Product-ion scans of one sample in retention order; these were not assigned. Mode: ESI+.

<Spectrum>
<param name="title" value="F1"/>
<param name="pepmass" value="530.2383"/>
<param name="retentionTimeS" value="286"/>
<mzs>120.095 157.095 175.149 183.104 184.086 196.109 197.116 210.126 211.131 224.107 225.113 226.126 240.101 241.108 242.086 242.109 252.106 271.197 272.127 288.182 290.142 345.000 370.146 469.314 499.234 511.294 521.900 527.291</mzs>
<intensities>65 58 66 410 87 122 334 94 104 281 1000 108 150 447 57 154 55 49 49 49 56 52 54 60 52 56 56 70</intensities>
</Spectrum>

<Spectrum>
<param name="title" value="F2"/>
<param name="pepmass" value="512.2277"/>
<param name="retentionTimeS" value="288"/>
<mzs>182.097 183.103 184.087 224.107 225.113 226.116 465.250</mzs>
<intensities>61 216 61 242 1000 109 43</intensities>
</Spectrum>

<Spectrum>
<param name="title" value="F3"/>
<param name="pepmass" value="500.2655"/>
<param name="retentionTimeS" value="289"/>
<mzs>196.112 197.118 210.128 211.134 212.137 500.265</mzs>
<intensities>74 186 210 1000 164 75</intensities>
</Spectrum>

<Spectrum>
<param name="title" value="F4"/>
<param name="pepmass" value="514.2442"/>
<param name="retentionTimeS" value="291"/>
<mzs>182.098 183.102 184.087 224.107 225.113 226.117</mzs>
<intensities>59 279 78 235 1000 135</intensities>
</Spectrum>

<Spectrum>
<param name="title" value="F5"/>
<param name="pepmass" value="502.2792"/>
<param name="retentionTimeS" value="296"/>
<mzs>183.104 196.112 197.118 198.121 210.092 210.126 211.096 211.134 212.100 212.138 487.257 502.280</mzs>
<intensities>42 325 1000 155 83 155 548 832 109 158 62 662</intensities>
</Spectrum>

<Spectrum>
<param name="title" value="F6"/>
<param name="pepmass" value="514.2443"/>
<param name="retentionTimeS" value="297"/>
<mzs>183.082 184.086 185.089 211.132 224.107 225.113 226.115</mzs>
<intensities>40 187 43 55 172 1000 151</intensities>
</Spectrum>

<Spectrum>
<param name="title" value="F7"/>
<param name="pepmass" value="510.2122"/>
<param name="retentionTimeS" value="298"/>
<mzs>183.079 183.103 184.089 197.116 211.129 224.105 225.113 226.116 429.228 447.237 465.252 466.251 483.261 493.249</mzs>
<intensities>118 69 139 65 43 402 1000 79 52 187 220 67 89 44</intensities>
</Spectrum>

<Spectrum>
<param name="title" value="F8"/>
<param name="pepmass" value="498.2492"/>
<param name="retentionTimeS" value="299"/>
<mzs>196.112 197.118 210.128 211.097 211.134 212.137</mzs>
<intensities>68 254 200 69 1000 150</intensities>
</Spectrum>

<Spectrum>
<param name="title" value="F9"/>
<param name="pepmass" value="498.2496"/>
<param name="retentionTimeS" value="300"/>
<mzs>196.112 197.117 210.128 211.133 212.137</mzs>
<intensities>53 209 170 1000 134</intensities>
</Spectrum>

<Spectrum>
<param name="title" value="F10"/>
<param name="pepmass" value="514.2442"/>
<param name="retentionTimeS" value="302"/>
<mzs>182.096 183.103 184.086 224.107 225.113 226.116</mzs>
<intensities>44 272 86 166 1000 154</intensities>
</Spectrum>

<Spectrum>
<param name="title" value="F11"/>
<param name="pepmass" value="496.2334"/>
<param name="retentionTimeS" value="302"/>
<mzs>196.112 197.118 210.128 211.134 212.137</mzs>
<intensities>192 260 595 1000 52</intensities>
</Spectrum>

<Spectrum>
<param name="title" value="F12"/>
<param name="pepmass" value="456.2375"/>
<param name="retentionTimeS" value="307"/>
<mzs>182.097 183.102 184.107</mzs>
<intensities>187 1000 123</intensities>
</Spectrum>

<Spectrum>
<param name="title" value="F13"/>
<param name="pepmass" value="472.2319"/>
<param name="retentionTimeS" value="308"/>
<mzs>146.060 164.068 171.103 182.096 183.102 195.102 196.108 198.088 199.097 200.100 274.141</mzs>
<intensities>160 62 63 42 109 66 76 117 1000 129 264</intensities>
</Spectrum>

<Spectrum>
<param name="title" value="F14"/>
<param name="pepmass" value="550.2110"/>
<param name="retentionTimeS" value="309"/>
<mzs>195.103 196.109 197.115 276.069 277.076 278.079</mzs>
<intensities>454 491 96 176 1000 107</intensities>
</Spectrum>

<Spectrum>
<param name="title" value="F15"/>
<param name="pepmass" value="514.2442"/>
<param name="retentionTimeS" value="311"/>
<mzs>162.062 183.083 184.087 185.088 197.117 224.106 225.112 226.115 257.137 465.249 511.302 512.342</mzs>
<intensities>41 48 410 78 63 192 1000 186 46 46 81 49</intensities>
</Spectrum>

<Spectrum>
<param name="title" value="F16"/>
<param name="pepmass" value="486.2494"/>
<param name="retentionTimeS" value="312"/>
<mzs>196.112 197.118 198.122</mzs>
<intensities>174 1000 148</intensities>
</Spectrum>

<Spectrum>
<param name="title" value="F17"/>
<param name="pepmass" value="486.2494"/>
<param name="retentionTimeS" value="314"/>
<mzs>159.117 161.132 173.131 183.106 185.131 187.148 191.144 191.181 196.112 197.118 198.121 407.293</mzs>
<intensities>41 73 86 55 46 59 44 48 179 1000 190 41</intensities>
</Spectrum>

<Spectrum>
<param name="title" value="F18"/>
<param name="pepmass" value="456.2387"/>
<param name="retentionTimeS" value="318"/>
<mzs>182.096 183.102 184.105</mzs>
<intensities>168 1000 124</intensities>
</Spectrum>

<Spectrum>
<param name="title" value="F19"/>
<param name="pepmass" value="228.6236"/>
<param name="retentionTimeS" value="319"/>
<mzs>128.049 129.033 146.059 163.058 165.068 166.076 167.079 169.090 180.082 181.085 182.095 183.102 184.108 198.067 199.073 200.069</mzs>
<intensities>77 64 46 51 159 311 185 54 49 82 292 1000 248 67 183 50</intensities>
</Spectrum>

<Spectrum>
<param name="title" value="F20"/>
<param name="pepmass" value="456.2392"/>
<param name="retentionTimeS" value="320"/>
<mzs>182.096 183.102 184.106</mzs>
<intensities>227 1000 123</intensities>
</Spectrum>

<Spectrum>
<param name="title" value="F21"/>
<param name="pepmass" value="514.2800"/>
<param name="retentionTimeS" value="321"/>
<mzs>211.098 212.107 213.113 214.117 225.113 226.123 227.129 228.134 499.254 514.280</mzs>
<intensities>90 254 1000 191 47 202 989 160 101 794</intensities>
</Spectrum>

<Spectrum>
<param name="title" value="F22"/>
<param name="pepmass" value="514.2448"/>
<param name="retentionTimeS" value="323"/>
<mzs>183.102 184.086 224.107 225.113 226.116</mzs>
<intensities>294 84 119 1000 159</intensities>
</Spectrum>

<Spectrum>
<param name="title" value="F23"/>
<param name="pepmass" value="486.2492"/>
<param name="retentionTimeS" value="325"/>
<mzs>146.060 198.090 212.107 213.113 214.116 274.143</mzs>
<intensities>80 102 186 1000 131 107</intensities>
</Spectrum>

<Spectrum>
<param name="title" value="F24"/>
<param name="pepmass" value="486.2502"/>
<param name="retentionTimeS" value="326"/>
<mzs>146.060 198.089 212.108 213.113 214.116 274.144</mzs>
<intensities>77 94 149 1000 150 104</intensities>
</Spectrum>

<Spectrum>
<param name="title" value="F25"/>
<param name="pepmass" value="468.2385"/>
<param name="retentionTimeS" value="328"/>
<mzs>183.103 196.112 197.118 198.121</mzs>
<intensities>75 144 1000 156</intensities>
</Spectrum>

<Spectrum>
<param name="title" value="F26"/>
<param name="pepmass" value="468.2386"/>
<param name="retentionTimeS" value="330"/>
<mzs>183.101 196.112 197.118 198.121</mzs>
<intensities>66 193 1000 122</intensities>
</Spectrum>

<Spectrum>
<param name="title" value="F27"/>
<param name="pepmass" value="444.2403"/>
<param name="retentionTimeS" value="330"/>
<mzs>95.058 109.103 121.116 158.101 169.073 175.120 182.100 183.102 190.079 195.057 196.110 197.119 198.118 235.071 252.175 257.063 265.100 266.163 296.963 297.093 305.221 309.950 326.968 340.230 363.103 370.284 371.209 399.234</mzs>
<intensities>47 61 80 44 48 49 53 525 49 44 312 1000 123 62 45 51 48 48 55 63 48 59 45 48 47 50 90 102</intensities>
</Spectrum>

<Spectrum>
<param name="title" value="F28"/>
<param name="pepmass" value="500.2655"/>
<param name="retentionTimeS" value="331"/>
<mzs>196.111 197.118 198.122 210.127 211.133 212.139 373.193 374.196 375.199 387.164 402.189 500.264</mzs>
<intensities>102 809 157 147 1000 336 46 219 42 45 47 529</intensities>
</Spectrum>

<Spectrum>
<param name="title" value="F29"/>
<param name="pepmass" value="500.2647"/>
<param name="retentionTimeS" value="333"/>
<mzs>135.120 137.056 159.034 161.129 196.110 197.118 198.120 199.093 201.161 205.117 210.128 211.134 212.139 227.088 228.096 290.189 367.168 369.112 371.182 374.193 375.205 387.033 387.169 394.093 402.198 484.314 497.340 500.267</mzs>
<intensities>87 85 60 70 107 933 193 69 75 71 260 1000 296 193 69 57 72 58 56 259 63 63 113 60 89 59 59 541</intensities>
</Spectrum>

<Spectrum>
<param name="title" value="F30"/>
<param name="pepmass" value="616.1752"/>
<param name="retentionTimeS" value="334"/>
<mzs>555.166 557.162 558.168 559.172 614.177 616.175</mzs>
<intensities>36 498 168 22 79 1000</intensities>
</Spectrum>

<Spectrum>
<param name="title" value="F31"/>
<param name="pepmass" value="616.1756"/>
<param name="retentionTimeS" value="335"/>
<mzs>498.153 555.176 556.172 557.164 558.163 558.221 559.179 614.186 616.177</mzs>
<intensities>34 22 22 443 151 18 30 81 1000</intensities>
</Spectrum>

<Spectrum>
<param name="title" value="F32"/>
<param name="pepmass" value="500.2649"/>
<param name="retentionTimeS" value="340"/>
<mzs>211.098 212.105 226.123 227.128 228.132 274.144 500.264</mzs>
<intensities>60 260 155 1000 155 61 170</intensities>
</Spectrum>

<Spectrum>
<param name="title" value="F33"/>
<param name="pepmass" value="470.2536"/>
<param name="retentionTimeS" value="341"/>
<mzs>183.102 196.112 197.118 198.121</mzs>
<intensities>65 118 1000 152</intensities>
</Spectrum>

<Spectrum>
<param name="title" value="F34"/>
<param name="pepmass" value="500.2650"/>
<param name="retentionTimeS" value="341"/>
<mzs>211.100 212.105 226.124 227.128 228.131 500.263</mzs>
<intensities>69 242 161 1000 72 118</intensities>
</Spectrum>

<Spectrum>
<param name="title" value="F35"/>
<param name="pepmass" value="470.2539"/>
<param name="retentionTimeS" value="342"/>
<mzs>183.102 196.112 197.118 198.121 470.254</mzs>
<intensities>108 237 1000 206 41</intensities>
</Spectrum>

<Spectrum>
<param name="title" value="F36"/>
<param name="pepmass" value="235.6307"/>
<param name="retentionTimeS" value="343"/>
<mzs>169.088 181.086 182.095 183.102 184.106 196.111 197.118 198.122</mzs>
<intensities>49 63 233 1000 151 90 334 78</intensities>
</Spectrum>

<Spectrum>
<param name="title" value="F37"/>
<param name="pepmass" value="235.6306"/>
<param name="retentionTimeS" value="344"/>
<mzs>146.058 147.046 155.084 162.056 163.062 166.078 181.084 182.095 183.102 184.105 196.111 197.118 198.122</mzs>
<intensities>53 62 49 53 40 61 53 284 1000 189 97 448 56</intensities>
</Spectrum>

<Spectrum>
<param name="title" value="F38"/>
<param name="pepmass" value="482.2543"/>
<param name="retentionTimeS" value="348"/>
<mzs>196.112 197.118 198.120 210.127 211.134 212.138 467.235 482.253</mzs>
<intensities>218 873 132 168 1000 236 52 613</intensities>
</Spectrum>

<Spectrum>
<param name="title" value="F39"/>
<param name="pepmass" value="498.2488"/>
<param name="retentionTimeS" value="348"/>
<mzs>182.096 183.102 184.090 224.107 225.113 226.117</mzs>
<intensities>57 335 74 134 1000 150</intensities>
</Spectrum>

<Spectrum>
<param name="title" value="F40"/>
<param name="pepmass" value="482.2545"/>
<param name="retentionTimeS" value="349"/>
<mzs>196.112 197.117 198.121 210.128 211.134 212.137 277.180 482.254</mzs>
<intensities>195 894 115 177 1000 146 41 449</intensities>
</Spectrum>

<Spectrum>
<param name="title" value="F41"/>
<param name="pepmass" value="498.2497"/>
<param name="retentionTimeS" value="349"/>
<mzs>182.097 183.102 184.086 184.107 224.107 225.113 226.117</mzs>
<intensities>113 405 106 50 206 1000 164</intensities>
</Spectrum>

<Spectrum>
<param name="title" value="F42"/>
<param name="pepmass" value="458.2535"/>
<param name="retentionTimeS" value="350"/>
<mzs>183.102 196.113 197.118 198.119 211.135 443.233 458.256</mzs>
<intensities>79 233 1000 192 131 93 684</intensities>
</Spectrum>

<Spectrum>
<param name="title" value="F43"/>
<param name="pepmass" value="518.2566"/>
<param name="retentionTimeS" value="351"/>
<mzs>196.112 197.118 198.120</mzs>
<intensities>196 1000 111</intensities>
</Spectrum>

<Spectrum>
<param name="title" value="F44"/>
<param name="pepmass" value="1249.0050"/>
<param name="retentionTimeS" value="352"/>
<mzs>120.082 126.054 159.088 187.107 200.101 201.123 209.093 272.159 298.139 299.168 316.151 317.150 329.184 357.176 371.188 414.195 476.218 485.229 486.246 649.312 651.317 739.219 787.032 879.386 1008.501 1047.464 1186.955 1187.307</mzs>
<intensities>71 127 96 1000 64 83 141 71 177 81 209 112 71 93 88 108 78 167 95 105 64 68 82 62 67 69 82 83</intensities>
</Spectrum>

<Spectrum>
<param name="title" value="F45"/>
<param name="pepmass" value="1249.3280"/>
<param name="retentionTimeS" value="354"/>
<mzs>136.077 187.108 188.111 200.104 204.086 209.107 228.135 254.150 261.124 298.143 299.171 316.153 317.156 327.199 372.150 415.189 440.216 485.235 516.229 649.296 650.313 821.391 1007.504 1064.527 1106.265 1106.569 1107.758 1155.219</mzs>
<intensities>62 1000 62 51 51 66 62 70 56 197 58 126 73 48 82 57 53 132 48 56 62 48 50 48 52 87 51 52</intensities>
</Spectrum>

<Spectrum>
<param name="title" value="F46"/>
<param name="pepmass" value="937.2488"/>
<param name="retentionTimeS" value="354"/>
<mzs>91.055 110.076 120.082 129.100 158.093 159.096 186.088 187.106 187.148 188.104 200.143 209.092 213.086 214.119 219.114 228.135 300.155 316.147 317.150 358.177 376.149 400.258 468.207 485.238 486.232 537.271 556.265 632.305</mzs>
<intensities>77 62 119 135 79 86 114 1000 64 163 66 126 102 77 95 110 61 134 74 60 60 65 70 167 67 92 71 91</intensities>
</Spectrum>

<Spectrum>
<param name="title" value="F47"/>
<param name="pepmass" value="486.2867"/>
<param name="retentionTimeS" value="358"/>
<mzs>196.111 197.118 198.122 210.128 211.134 212.138 486.285</mzs>
<intensities>236 1000 151 58 513 100 455</intensities>
</Spectrum>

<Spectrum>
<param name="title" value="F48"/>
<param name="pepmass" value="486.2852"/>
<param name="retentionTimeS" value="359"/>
<mzs>196.112 197.118 198.121 210.128 211.134 212.138 486.286</mzs>
<intensities>224 1000 113 62 520 79 417</intensities>
</Spectrum>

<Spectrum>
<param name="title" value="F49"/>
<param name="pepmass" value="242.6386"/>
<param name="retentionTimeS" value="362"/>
<mzs>163.062 196.111 197.118 198.122 211.133</mzs>
<intensities>56 229 1000 199 77</intensities>
</Spectrum>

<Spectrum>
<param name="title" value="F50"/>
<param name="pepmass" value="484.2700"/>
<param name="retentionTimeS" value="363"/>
<mzs>196.112 197.118 198.121 210.127 211.134 212.138 469.246 484.270</mzs>
<intensities>279 905 201 199 1000 205 62 569</intensities>
</Spectrum>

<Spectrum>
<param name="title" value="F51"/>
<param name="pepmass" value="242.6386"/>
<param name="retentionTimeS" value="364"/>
<mzs>182.095 196.111 197.118 198.122 211.134</mzs>
<intensities>52 246 1000 151 93</intensities>
</Spectrum>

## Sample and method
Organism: Mus musculus
Instrument: impact
Study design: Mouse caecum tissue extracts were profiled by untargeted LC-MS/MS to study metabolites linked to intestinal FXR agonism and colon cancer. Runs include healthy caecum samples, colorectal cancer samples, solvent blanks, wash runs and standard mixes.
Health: healthy
Extract: methanol-water (1:1)
Material: caecum tissue
Method: C18 RP-UHPLC, Bruker Maxis Impact, positive ESI
Title: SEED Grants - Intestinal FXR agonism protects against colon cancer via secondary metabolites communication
